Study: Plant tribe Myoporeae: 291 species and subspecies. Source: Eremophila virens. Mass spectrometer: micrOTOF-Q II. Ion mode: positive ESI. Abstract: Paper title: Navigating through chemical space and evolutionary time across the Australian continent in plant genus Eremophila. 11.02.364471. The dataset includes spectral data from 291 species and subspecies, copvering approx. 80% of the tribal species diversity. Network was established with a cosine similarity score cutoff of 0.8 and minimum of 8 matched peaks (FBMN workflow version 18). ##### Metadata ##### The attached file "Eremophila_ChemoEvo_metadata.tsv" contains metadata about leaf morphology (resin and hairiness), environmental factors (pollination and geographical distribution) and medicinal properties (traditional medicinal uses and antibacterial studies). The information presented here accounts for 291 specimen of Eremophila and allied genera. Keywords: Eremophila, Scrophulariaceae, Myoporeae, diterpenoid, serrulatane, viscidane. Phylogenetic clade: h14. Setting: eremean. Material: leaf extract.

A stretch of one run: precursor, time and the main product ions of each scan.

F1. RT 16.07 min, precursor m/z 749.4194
111.114 = 4, 177.054 = 5, 189.054 = 12, 191.071 = 43, 192.076 = 4, 203.068 = 10, 205.084 = 12, 219.102 = 4, 231.102 = 5, 245.117 = 8, 259.128 = 9, 297.185 = 9, 315.195 = 100, 316.198 = 23, 357.211 = 9

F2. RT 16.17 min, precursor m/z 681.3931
139.119 = 4, 191.071 = 3, 203.073 = 7, 213.130 = 4, 255.129 = 5, 257.111 = 6, 267.179 = 4, 275.129 = 4, 313.180 = 18, 313.245 = 5, 314.196 = 7, 315.184 = 5, 331.189 = 100, 332.194 = 24, 333.212 = 4, 336.287 = 3, 349.200 = 41, 350.206 = 8, 353.270 = 3, 508.615 = 3, 664.299 = 4, 679.403 = 4

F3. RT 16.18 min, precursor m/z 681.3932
203.067 = 4, 215.086 = 4, 231.108 = 4, 269.193 = 3, 275.130 = 4, 313.180 = 18, 331.190 = 100, 332.194 = 25, 333.189 = 3, 349.203 = 38, 350.201 = 9

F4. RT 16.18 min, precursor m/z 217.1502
81.070 = 15, 93.071 = 15, 95.086 = 9, 105.071 = 25, 107.087 = 12, 109.101 = 15, 121.065 = 29, 121.100 = 14, 123.080 = 36, 131.084 = 13, 133.102 = 16, 135.078 = 10, 145.101 = 20, 146.072 = 17, 147.081 = 9, 159.114 = 12, 160.088 = 11, 161.096 = 100, 163.110 = 11, 174.101 = 10, 175.110 = 28, 201.164 = 13

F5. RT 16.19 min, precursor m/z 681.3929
203.072 = 6, 257.123 = 4, 275.127 = 6, 313.181 = 20, 314.182 = 5, 331.191 = 100, 332.194 = 19, 333.197 = 5, 349.199 = 36, 350.205 = 8

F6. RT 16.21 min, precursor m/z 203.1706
67.056 = 21, 69.070 = 17, 79.055 = 19, 81.069 = 73, 91.053 = 39, 93.069 = 62, 95.084 = 68, 105.069 = 100, 107.087 = 14, 109.100 = 44, 119.085 = 50, 120.086 = 11, 121.102 = 53, 123.117 = 32, 123.143 = 9, 131.082 = 10, 133.100 = 27, 145.100 = 11, 147.117 = 50, 148.119 = 10, 161.134 = 20, 175.148 = 11

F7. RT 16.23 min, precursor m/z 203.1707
67.055 = 23, 69.070 = 14, 79.055 = 20, 81.069 = 53, 91.055 = 25, 93.069 = 47, 95.086 = 48, 103.059 = 9, 105.070 = 100, 106.078 = 9, 107.086 = 28, 109.102 = 36, 119.087 = 39, 121.100 = 30, 122.102 = 8, 123.114 = 24, 131.083 = 11, 133.099 = 31, 147.115 = 46, 148.123 = 10, 161.132 = 15, 173.132 = 12

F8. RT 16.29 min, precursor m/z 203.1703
67.056 = 19, 69.070 = 16, 79.055 = 18, 81.069 = 81, 91.055 = 38, 93.070 = 41, 95.085 = 41, 105.071 = 100, 106.072 = 15, 107.085 = 23, 109.101 = 36, 119.085 = 76, 121.101 = 20, 123.119 = 7, 131.085 = 13, 133.102 = 48, 134.105 = 8, 145.098 = 13, 147.116 = 54, 148.120 = 7, 159.116 = 19, 161.128 = 10

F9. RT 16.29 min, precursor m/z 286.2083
69.070 = 9, 81.083 = 5, 131.088 = 4, 145.094 = 5, 161.092 = 5, 176.106 = 30, 184.111 = 5, 188.107 = 28, 189.146 = 5, 202.121 = 100, 203.124 = 24, 216.135 = 11, 216.171 = 6, 230.153 = 18, 231.153 = 5, 244.162 = 7

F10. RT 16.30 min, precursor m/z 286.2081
69.069 = 8, 145.100 = 4, 160.106 = 3, 176.109 = 36, 177.110 = 5, 188.109 = 32, 188.154 = 5, 189.109 = 7, 202.124 = 100, 203.127 = 16, 216.140 = 12, 230.155 = 13

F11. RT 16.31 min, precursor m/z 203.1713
67.054 = 15, 69.070 = 12, 77.037 = 11, 79.053 = 18, 81.070 = 48, 91.055 = 51, 93.071 = 41, 95.084 = 67, 105.069 = 100, 106.076 = 10, 107.086 = 26, 109.104 = 16, 119.084 = 90, 120.089 = 15, 121.100 = 22, 123.116 = 11, 131.085 = 12, 133.101 = 40, 145.103 = 16, 147.115 = 35, 160.124 = 10, 161.132 = 13

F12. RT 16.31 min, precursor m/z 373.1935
69.070 = 7, 81.070 = 7, 109.101 = 100, 110.103 = 14, 187.075 = 5, 189.092 = 6, 205.087 = 35, 206.090 = 7, 229.083 = 20, 236.147 = 6, 285.177 = 14, 313.182 = 29, 314.209 = 7, 315.283 = 6

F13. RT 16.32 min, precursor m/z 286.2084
69.070 = 8, 134.089 = 4, 145.101 = 4, 176.107 = 37, 177.112 = 4, 184.109 = 8, 188.107 = 33, 189.116 = 4, 202.123 = 100, 203.126 = 16, 216.139 = 13, 230.154 = 15, 244.169 = 4

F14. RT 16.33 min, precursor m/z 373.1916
67.054 = 8, 81.071 = 5, 95.095 = 4, 109.063 = 3, 109.100 = 100, 110.104 = 9, 179.073 = 3, 187.076 = 5, 203.070 = 5, 205.083 = 28, 206.082 = 5, 207.098 = 4, 217.098 = 4, 225.093 = 4, 228.091 = 3, 229.086 = 9, 243.097 = 4, 257.112 = 5, 285.185 = 5, 313.182 = 24

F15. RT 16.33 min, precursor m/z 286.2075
69.070 = 7, 117.069 = 4, 176.108 = 38, 177.110 = 4, 184.113 = 5, 188.105 = 30, 189.107 = 4, 202.122 = 100, 203.123 = 22, 216.136 = 15, 230.154 = 15, 244.163 = 4

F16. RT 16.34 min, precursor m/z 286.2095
69.070 = 7, 145.100 = 6, 160.112 = 3, 176.106 = 23, 188.106 = 39, 202.122 = 100, 203.125 = 13, 216.138 = 12, 230.159 = 12, 231.194 = 3

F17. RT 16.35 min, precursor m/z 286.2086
69.067 = 7, 117.065 = 3, 121.101 = 3, 176.107 = 31, 184.105 = 4, 188.106 = 31, 202.123 = 100, 203.127 = 14, 216.137 = 10, 230.152 = 19, 231.155 = 3, 244.165 = 3

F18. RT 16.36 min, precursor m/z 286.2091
69.068 = 5, 117.066 = 3, 145.103 = 4, 146.096 = 3, 171.133 = 4, 176.108 = 24, 177.110 = 6, 188.108 = 32, 189.110 = 6, 202.122 = 100, 203.123 = 11, 216.138 = 13, 230.154 = 14

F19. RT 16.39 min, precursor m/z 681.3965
191.073 = 4, 203.077 = 3, 259.133 = 4, 271.125 = 3, 275.118 = 6, 313.180 = 16, 314.185 = 4, 314.226 = 6, 325.016 = 4, 331.190 = 100, 332.194 = 35, 333.190 = 6, 349.200 = 54, 350.215 = 7, 551.005 = 4

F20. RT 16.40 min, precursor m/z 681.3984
203.069 = 7, 271.128 = 4, 275.132 = 4, 313.176 = 18, 314.182 = 6, 331.191 = 100, 332.196 = 31, 333.206 = 4, 349.201 = 50, 350.205 = 9, 350.288 = 3

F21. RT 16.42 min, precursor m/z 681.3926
191.067 = 4, 203.074 = 4, 257.110 = 3, 271.129 = 3, 275.128 = 5, 313.180 = 21, 314.182 = 5, 331.191 = 100, 332.194 = 22, 349.200 = 41, 350.207 = 8

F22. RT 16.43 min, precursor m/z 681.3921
191.066 = 4, 203.072 = 4, 257.115 = 4, 275.128 = 3, 313.181 = 22, 314.182 = 6, 331.191 = 100, 332.192 = 23, 333.198 = 4, 349.202 = 39, 350.206 = 8

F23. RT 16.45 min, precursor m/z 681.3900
203.070 = 3, 275.129 = 5, 313.179 = 21, 314.187 = 5, 331.190 = 100, 332.194 = 23, 333.196 = 6, 349.203 = 37, 350.207 = 10

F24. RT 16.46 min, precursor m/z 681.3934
191.069 = 5, 203.072 = 5, 257.120 = 4, 275.134 = 3, 313.178 = 19, 314.182 = 5, 331.189 = 100, 332.194 = 21, 333.197 = 4, 349.199 = 45, 350.206 = 10

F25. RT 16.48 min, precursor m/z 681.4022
257.120 = 4, 275.125 = 6, 313.180 = 20, 314.176 = 6, 331.190 = 100, 332.195 = 24, 333.207 = 3, 349.201 = 45, 350.203 = 10, 351.203 = 3

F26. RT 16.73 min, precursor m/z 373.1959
67.052 = 11, 83.040 = 6, 109.100 = 100, 110.104 = 14, 187.072 = 14, 203.081 = 7, 203.185 = 6, 204.107 = 5, 205.084 = 43, 217.087 = 9, 229.089 = 6, 239.122 = 5, 243.104 = 14, 257.117 = 6, 285.188 = 6, 295.171 = 5, 313.184 = 23, 313.256 = 5, 314.180 = 9

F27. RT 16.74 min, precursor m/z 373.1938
67.056 = 5, 69.066 = 5, 81.072 = 4, 109.101 = 100, 110.103 = 11, 131.114 = 3, 159.115 = 3, 187.074 = 5, 201.091 = 5, 202.093 = 4, 204.084 = 4, 205.085 = 28, 205.129 = 10, 206.088 = 5, 217.082 = 5, 229.085 = 11, 231.139 = 4, 243.098 = 9, 271.130 = 4, 285.185 = 5, 313.175 = 29, 314.192 = 8

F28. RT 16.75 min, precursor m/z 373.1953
67.053 = 8, 69.068 = 4, 81.071 = 3, 109.101 = 100, 110.105 = 10, 137.058 = 3, 187.083 = 3, 203.064 = 4, 205.084 = 42, 206.093 = 4, 215.105 = 4, 217.081 = 3, 229.079 = 6, 231.099 = 3, 243.134 = 4, 244.107 = 4, 285.212 = 4, 313.176 = 24, 314.177 = 9

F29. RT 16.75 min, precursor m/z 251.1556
67.055 = 3, 121.064 = 5, 121.100 = 3, 123.080 = 4, 131.083 = 4, 134.067 = 3, 137.060 = 13, 145.102 = 6, 146.108 = 4, 149.093 = 5, 151.074 = 7, 159.080 = 6, 163.109 = 13, 173.096 = 18, 175.111 = 100, 176.113 = 15, 177.092 = 8, 191.107 = 13, 205.156 = 8, 206.157 = 3

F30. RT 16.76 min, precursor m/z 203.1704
67.054 = 9, 69.070 = 17, 79.053 = 14, 81.071 = 42, 91.054 = 25, 93.069 = 17, 95.085 = 28, 105.069 = 100, 107.085 = 9, 109.099 = 12, 117.069 = 12, 119.085 = 58, 121.099 = 11, 131.086 = 20, 133.101 = 51, 145.101 = 46, 147.118 = 73, 148.116 = 8, 160.124 = 38, 161.130 = 29, 162.132 = 8, 173.132 = 8
